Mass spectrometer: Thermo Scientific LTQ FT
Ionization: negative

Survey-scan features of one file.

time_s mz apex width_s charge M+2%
1175 433.014 1.1e3 53 - -
1177 222.956 2.9e3 84 - -
1177 583.126 2.3e3 17 - -
1177 491.177 1.2e3 11 - -
1177 1320.660 9.3e2 62 - -
1177 179.056 9.3e2 157 - -
1180 418.905 1.3e3 68 - -
1180 591.058 1.1e3 68 - -
1180 651.362 7.4e2 24 - -
1182 423.151 1.9e3 33 - -
1182 1265.989 9.6e2 57 - -
1184 573.058 9.2e3 71 - -
1184 437.042 1.5e3 35 - -
1184 571.074 1.4e3 34 - -
1184 568.198 1.3e3 49 - -
1184 1137.662 1.2e3 47 - -
1184 490.066 1.1e3 39 - -
1184 868.349 8.3e2 35 - -
1186 454.121 1.6e3 9 - -
1186 658.043 1.1e3 49 - -
1186 1181.613 9.2e2 49 - -
1189 1215.680 9.7e2 22 - -
1189 962.503 7.9e2 47 - -
1189 741.160 7.5e2 35 - -
1191 1051.293 1.7e3 216 - -
1193 162.954 3.2e3 88 - -
1193 759.241 1.1e3 31 - -
1196 759.275 2.5e3 37 - -
1196 593.174 1.5e3 12 - -
1196 547.167 1.3e3 12 - -
1196 945.321 7.6e2 35 - -
1198 309.119 2.1e3 22 - -
1201 335.135 3.1e3 56 1 -
1201 475.147 2.1e3 22 - -
1201 531.134 1.2e3 11 - -
1203 463.147 5.6e3 15 1 -
1203 683.258 1.6e3 10 - -
1203 635.182 1.1e3 45 - -
1203 322.123 1.1e3 64 - -
1203 361.151 1.0e3 15 - -
1203 719.235 9.3e2 10 - -
1203 438.135 7.3e2 18 - -
1206 567.194 4.9e3 57 - -
1206 797.252 3.2e3 13 1 -
1206 611.221 2.9e3 16 1 -
1206 472.246 2.0e3 16 - -
1206 433.172 1.4e3 22 - -
1206 496.184 8.2e2 13 - -
1206 760.278 8.1e2 33 - -
1208 423.061 5.7e3 13 - -
1208 623.185 2.1e3 40 - -
1208 422.925 1.2e3 70 - -
1208 287.953 1.1e3 72 - -
1208 515.142 1.1e3 18 - -
1208 1215.685 7.6e2 40 - -
1211 572.066 8.0e2 40 - -
1211 552.065 7.3e2 33 - -
1214 944.320 2.1e3 205 - -
1214 403.161 1.9e3 23 - -
1214 477.162 1.3e3 16 - -
1214 406.209 9.6e2 16 - -
1214 1011.308 8.9e2 28 - -
1216 391.198 9.7e2 13 - -
1216 530.899 8.9e2 64 - -
1219 669.291 2.8e3 13 - -
1219 571.168 2.1e3 15 - -
1219 435.188 2.0e3 18 - -
1219 789.286 9.4e2 46 - -
1219 1178.436 8.3e2 36 - -
1222 453.102 3.6e3 15 - -
1222 605.085 2.6e3 15 - -
1222 433.209 1.6e3 38 - -
1222 607.082 1.6e3 12 - -
1222 499.107 1.4e3 17 - -
1222 276.921 1.2e3 559 - -
1222 755.206 1.0e3 45 - -
1222 633.235 9.8e2 10 - -
1222 521.090 9.8e2 10 - -
1222 795.373 9.6e2 31 - -
1222 421.091 9.3e2 23 - -
1224 1117.291 1.1e3 11 - -
1224 385.151 1.0e3 10 - -
1224 528.902 9.5e2 53 - -
1226 583.204 1.0e4 16 1 -
1226 537.199 6.7e3 13 1 -
1226 401.146 6.3e3 21 1 -
1226 739.211 3.0e3 19 - -
1226 605.186 1.9e3 12 - -
1226 757.169 1.3e3 10 - -
1226 426.135 1.0e3 51 - -
1229 891.295 2.2e3 8 - -
1229 447.152 1.2e3 14 - -
1231 315.109 7.7e3 20 - -
1231 309.119 1.9e3 20 - -
1231 383.096 1.7e3 18 - -
1232 741.263 4.1e3 15 1 -
1232 663.028 3.7e3 20 - -
1232 485.178 3.1e3 14 - -
1232 734.225 3.1e3 22 1 -
1232 665.025 2.3e3 20 - -
